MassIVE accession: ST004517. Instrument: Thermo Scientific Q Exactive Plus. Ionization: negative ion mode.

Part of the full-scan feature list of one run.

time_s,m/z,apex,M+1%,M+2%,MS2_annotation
86,115.0037,3.5e6,4,1,
86,260.0235,1.0e6,9,5,
87,175.0248,1.2e7,7,1,
88,157.0142,2.3e6,6,1,
88,147.0299,2.2e6,5,-,
88,117.0193,9.4e6,4,1,
90,173.0932,1.8e6,7,-,
90,317.0990,1.0e6,13,4,C12H17N2O8-
95,245.1143,3.8e6,11,1,C10H17N2O5-
96,188.0566,1.3e6,7,-,C7H10NO5-
96,133.0507,1.6e6,5,-,
97,130.0873,4.5e6,6,-,
97,161.0456,2.8e6,6,1,C6H9O5-
114,103.0401,1.2e6,4,1,
114,181.0369,1.1e6,7,1,1-methyluric acid; C6H6N4O3 [M-H]-
120,169.0143,1.3e6,8,-,
136,338.1181,8.1e6,16,4,
136,382.1079,1.8e6,17,4,
148,164.0718,3.7e6,-,-,
155,164.0717,7.1e6,-,-,C9H10NO2-
157,287.0885,1.0e6,12,-,C11H15N2O7-
161,164.0717,1.4e7,10,-,
192,187.1089,1.2e6,9,-,
202,259.1299,2.0e6,12,1,
204,218.1034,3.2e6,10,1,
227,338.1183,1.3e6,15,4,
232,117.0557,1.0e6,-,-,
233,206.0459,2.1e6,11,1,
234,259.1300,1.2e6,12,1,
235,117.0557,1.7e6,-,-,
237,117.0557,2.2e6,-,-,
244,123.0452,1.1e6,7,-,
249,117.0557,8.1e6,5,1,
253,338.1183,2.9e6,16,4,
253,149.0278,1.3e6,5,4,
257,230.9970,3.0e6,8,4,
264,161.0820,1.6e6,7,-,
271,183.0299,2.1e6,9,-,
272,203.0827,1.3e7,12,-,
273,251.1137,1.3e6,10,-,
274,181.0506,2.3e7,10,1,
276,227.1403,1.2e6,-,-,
281,121.0295,1.0e6,6,-,
285,293.1146,1.2e6,14,-,
299,129.0558,3.3e6,6,1,
299,165.0558,1.6e6,9,-,
301,225.0771,4.3e6,12,1,
304,175.0612,2.3e6,6,1,
305,223.0613,1.9e6,12,-,
307,137.0244,1.7e6,7,-,
308,295.1399,1.2e6,12,2,
308,196.0616,1.0e6,9,-,
310,245.0126,2.4e6,9,4,C9H9O6S-
310,298.0868,1.8e6,12,4,
313,359.0775,2.9e6,19,-,C18H15O8-
316,161.0820,2.0e6,7,1,
321,206.0460,3.9e6,11,1,
326,181.0508,2.2e6,9,-,
327,165.0194,1.3e6,-,-,
328,245.0126,6.2e6,9,4,C9H9O6S-
328,195.0664,1.9e6,10,-,
329,129.0558,3.8e6,7,-,
330,165.0194,2.8e6,-,-,
330,151.0401,1.1e6,7,-,
335,472.2454,2.5e6,27,4,
335,339.1662,1.4e6,14,2,
336,268.1352,3.3e6,13,1,
339,167.0351,1.6e6,8,1,
340,335.0775,1.2e6,17,3,
340,165.0194,9.9e6,9,1,
340,305.0702,3.2e6,13,4,C12H17O7S-
340,121.0295,1.7e6,7,-,
342,229.0984,1.1e6,14,-,
344,179.0350,4.4e6,10,1,
348,385.0601,1.0e6,17,3,C16H17O9S-
357,107.0503,2.4e6,-,-,
358,552.2025,1.0e6,28,4,C25H34N3O9S-
359,107.0502,4.3e6,7,-,
359,151.0401,3.2e6,8,1,C8H7O3-
359,383.1924,1.5e6,16,3,
360,285.1708,6.7e6,16,2,
363,364.0976,6.7e6,17,4,
372,441.0129,2.1e6,16,95,
372,458.0031,2.1e6,14,95,
372,364.0976,1.1e6,16,4,C16H18N3O5S-
374,131.0714,5.2e6,6,-,
378,209.0821,3.9e6,12,1,
379,427.2186,1.1e6,18,4,
380,377.1357,1.2e6,19,3,
382,190.0512,1.5e6,10,-,
391,207.0666,1.1e6,11,-,
392,239.0929,1.5e6,13,1,
393,225.1136,3.7e6,13,1,
400,209.0459,3.2e6,10,1,C10H9O5-
401,163.0404,1.3e6,-,-,
402,525.2348,1.8e6,26,6,
406,349.0933,2.0e6,18,3,
406,163.0403,2.8e6,18,-,
407,217.1084,1.5e6,10,1,
408,163.0403,6.6e6,7,-,
